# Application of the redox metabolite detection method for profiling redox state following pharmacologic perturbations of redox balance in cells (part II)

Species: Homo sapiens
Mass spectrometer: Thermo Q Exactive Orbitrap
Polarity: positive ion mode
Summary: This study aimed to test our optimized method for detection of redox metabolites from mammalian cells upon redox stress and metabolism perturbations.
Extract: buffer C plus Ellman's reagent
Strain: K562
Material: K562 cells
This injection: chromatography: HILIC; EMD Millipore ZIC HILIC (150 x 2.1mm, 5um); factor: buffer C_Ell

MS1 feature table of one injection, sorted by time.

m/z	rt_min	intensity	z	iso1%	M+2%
199.180	5.72	4.8e5	-	-	-
425.300	5.72	3.3e5	1	21	-
171.138	5.72	2.2e5	-	-	-
106.086	5.72	2.2e5	-	-	-
858.895	5.72	1.8e5	-	-	-
189.087	5.72	1.6e5	-	-	-
176.092	5.72	1.5e5	-	-	-
330.008	5.72	1.4e5	-	-	-
294.054	5.72	1.3e5	-	-	-
199.169	5.72	1.2e5	-	-	-
193.154	5.72	1.1e5	-	-	-
337.111	5.72	1.1e5	-	-	-
158.165	5.72	8.7e4	-	-	-
312.111	5.72	7.7e4	-	-	-
152.057	5.72	7.4e4	-	-	-
174.992	5.72	5.4e4	-	-	-
127.061	5.76	1.0e6	-	-	-
370.233	5.76	7.9e5	1	18	-
408.971	5.76	2.9e5	-	-	-
187.126	5.76	2.5e5	-	-	-
132.142	5.76	2.4e5	-	-	-
652.030	5.76	1.8e5	-	-	-
100.112	5.76	1.5e5	-	-	-
350.182	5.76	1.5e5	-	-	-
342.169	5.76	1.5e5	-	-	-
115.075	5.76	1.5e5	-	-	-
416.260	5.76	1.2e5	-	-	-
358.198	5.76	1.1e5	-	-	-
86.118	5.76	1.1e5	-	-	-
231.097	5.76	1.1e5	-	-	-
774.598	5.76	9.5e4	-	-	-
193.134	5.76	9.4e4	-	-	-
745.592	5.76	8.9e4	-	-	-
329.142	5.76	8.6e4	-	-	-
368.425	5.76	8.0e4	-	-	-
171.076	5.76	7.9e4	-	-	-
225.196	5.76	6.2e4	-	-	-
86.075	5.76	5.8e4	-	-	-
92.110	5.80	8.4e5	-	-	-
133.099	5.80	4.2e5	-	-	-
279.101	5.80	2.2e5	-	-	-
441.946	5.80	1.7e5	-	-	-
432.237	5.80	1.6e5	-	-	-
236.124	5.80	1.5e5	-	-	-
138.116	5.80	1.4e5	-	-	-
321.202	5.80	1.3e5	-	-	-
630.953	5.80	1.1e5	-	-	-
477.152	5.80	1.1e5	-	-	-
444.270	5.80	1.0e5	-	-	-
517.420	5.80	9.3e4	-	-	-
514.312	5.80	8.8e4	-	-	-
826.923	5.80	7.9e4	-	-	-
611.183	5.80	7.0e4	-	-	-
265.179	5.80	6.4e4	-	-	-
86.092	5.80	6.1e4	-	-	-
132.107	5.83	6.4e5	-	-	-
176.066	5.83	3.5e5	-	-	-
137.046	5.83	1.7e5	-	-	-
140.068	5.83	1.7e5	-	-	-
263.076	5.83	1.7e5	-	-	-
219.174	5.83	1.7e5	-	-	-
594.019	5.83	1.5e5	-	-	-
117.912	5.83	1.4e5	-	-	-
172.152	5.83	1.3e5	-	-	-
808.581	5.83	1.2e5	-	-	-
488.358	5.83	1.2e5	-	-	-
252.102	5.83	1.2e5	-	-	-
214.099	5.83	1.0e5	-	-	-
298.096	5.83	8.0e4	-	-	-
195.088	5.83	6.7e4	-	-	-
440.943	5.87	8.9e5	-	-	-
119.083	5.87	6.7e5	-	-	-
420.318	5.87	2.4e5	-	-	-
157.133	5.87	2.2e5	-	-	-
193.095	5.87	1.8e5	-	-	-
360.362	5.87	1.6e5	-	-	-
257.147	5.87	1.5e5	-	-	-
782.567	5.87	1.4e5	-	-	-
620.435	5.87	1.2e5	-	-	-
203.081	5.87	1.1e5	-	-	-
123.040	5.87	9.6e4	-	-	-
98.984	5.87	9.2e4	-	-	-
413.141	5.87	8.5e4	-	-	-
222.087	5.87	8.4e4	-	-	-
253.180	5.87	6.9e4	-	-	-
90.091	5.87	6.8e4	-	-	-
135.101	5.90	3.6e5	-	-	-
118.051	5.90	3.4e5	-	-	-
118.094	5.90	2.7e5	-	-	-
462.146	5.90	1.3e5	-	-	-
304.248	5.90	1.3e5	-	-	-
251.185	5.90	1.1e5	-	-	-
312.111	5.90	1.1e5	-	-	-
257.074	5.90	1.1e5	-	-	-
126.066	5.90	9.8e4	-	-	-
145.170	5.90	9.7e4	-	-	-
532.439	5.90	8.0e4	-	-	-
233.113	5.90	8.0e4	-	-	-
704.576	5.90	7.7e4	-	-	-
185.117	5.90	7.7e4	-	-	-
509.217	5.90	7.4e4	-	-	-
198.128	5.90	7.2e4	-	-	-
213.094	5.90	6.4e4	-	-	-
248.149	5.94	1.0e6	1	12	-
339.264	5.94	7.4e5	1	25	-
134.118	5.94	4.7e5	-	-	-
176.139	5.94	2.9e5	-	-	-
288.191	5.94	2.8e5	-	-	-
356.279	5.94	2.8e5	-	-	-
416.001	5.94	1.1e5	-	-	-
415.211	5.94	9.0e4	-	-	-
440.267	5.94	8.9e4	-	-	-
417.245	5.94	8.9e4	-	-	-
290.123	5.94	8.5e4	-	-	-
209.154	5.94	8.4e4	-	-	-
774.634	5.94	8.3e4	-	-	-
285.181	5.94	6.2e4	-	-	-
174.992	5.94	6.1e4	-	-	-
174.124	5.98	6.4e5	-	-	-
150.051	5.98	1.7e5	-	-	-
372.065	5.98	1.7e5	-	-	-
684.202	5.98	8.3e4	-	-	-
783.569	5.98	8.3e4	-	-	-
261.242	5.98	6.3e4	-	-	-
116.107	6.01	1.6e5	-	-	-
258.108	6.01	1.2e5	-	-	-
436.342	6.01	9.5e4	-	-	-
242.158	6.01	7.1e4	-	-	-
300.169	6.01	6.7e4	-	-	-
158.081	6.05	6.2e5	-	-	-
287.118	6.05	3.3e5	-	-	-
87.026	6.05	1.6e5	-	-	-
374.062	6.05	1.4e5	-	-	-
383.399	6.05	1.2e5	-	-	-
852.177	6.05	8.2e4	-	-	-
97.991	6.05	7.2e4	-	-	-
74.060	6.05	7.1e4	-	-	-
283.174	6.05	6.1e4	-	-	-
83.060	6.05	6.0e4	-	-	-
170.165	6.05	5.9e4	-	-	-
814.685	6.05	4.9e4	-	-	-
146.060	6.08	5.8e5	1	12	-
159.092	6.08	5.3e5	-	-	-
409.186	6.08	5.0e5	1	25	-
90.066	6.08	4.1e5	-	-	-
156.057	6.08	4.0e5	-	-	-
171.028	6.08	3.2e5	-	-	-
144.081	6.08	3.1e5	-	-	-
194.022	6.08	2.6e5	-	-	-
118.065	6.08	2.5e5	-	-	-
151.058	6.08	2.4e5	-	-	-
166.107	6.08	2.1e5	-	-	-
178.130	6.08	2.1e5	-	-	-
156.051	6.08	2.0e5	-	-	-
337.161	6.08	1.8e5	-	-	-
89.107	6.08	1.4e5	-	-	-
645.033	6.08	1.2e5	-	-	-
185.165	6.08	1.0e5	-	-	-
129.139	6.08	1.0e5	-	-	-
205.107	6.08	9.7e4	-	-	-
373.144	6.08	9.4e4	-	-	-
146.081	6.08	8.0e4	-	-	-
117.057	6.08	7.5e4	-	-	-
388.190	6.08	7.1e4	-	-	-
105.037	6.08	6.8e4	-	-	-
368.425	6.08	5.5e4	-	-	-
160.108	6.12	4.5e5	-	-	-
249.061	6.12	3.2e5	-	-	-
215.131	6.12	1.8e5	-	-	-
238.116	6.12	1.6e5	-	-	-
151.055	6.12	1.6e5	-	-	-
170.060	6.12	1.6e5	-	-	-
198.104	6.12	1.4e5	-	-	-
109.063	6.12	1.3e5	-	-	-
185.092	6.12	9.4e4	-	-	-
203.183	6.12	8.8e4	-	-	-
155.047	6.12	8.7e4	-	-	-
630.953	6.12	8.5e4	-	-	-
667.014	6.12	7.1e4	-	-	-
431.168	6.12	6.4e4	-	-	-
225.196	6.12	5.8e4	-	-	-
138.048	6.16	9.8e5	-	-	-
243.053	6.16	5.1e5	1	14	-
168.077	6.16	2.4e5	-	-	-
299.118	6.16	2.1e5	-	-	-
431.384	6.16	1.9e5	-	-	-
132.081	6.16	1.9e5	-	-	-
155.068	6.16	1.5e5	-	-	-
158.068	6.16	1.4e5	-	-	-
509.218	6.16	1.0e5	-	-	-
583.284	6.16	1.0e5	-	-	-
206.094	6.16	9.8e4	-	-	-
130.065	6.16	9.2e4	-	-	-
244.129	6.16	7.9e4	-	-	-
143.073	6.16	7.5e4	-	-	-
150.068	6.16	5.1e4	-	-	-
174.128	6.16	4.8e4	-	-	-
150.052	6.19	2.4e5	-	-	-
162.998	6.19	1.4e5	-	-	-
165.051	6.19	1.2e5	-	-	-
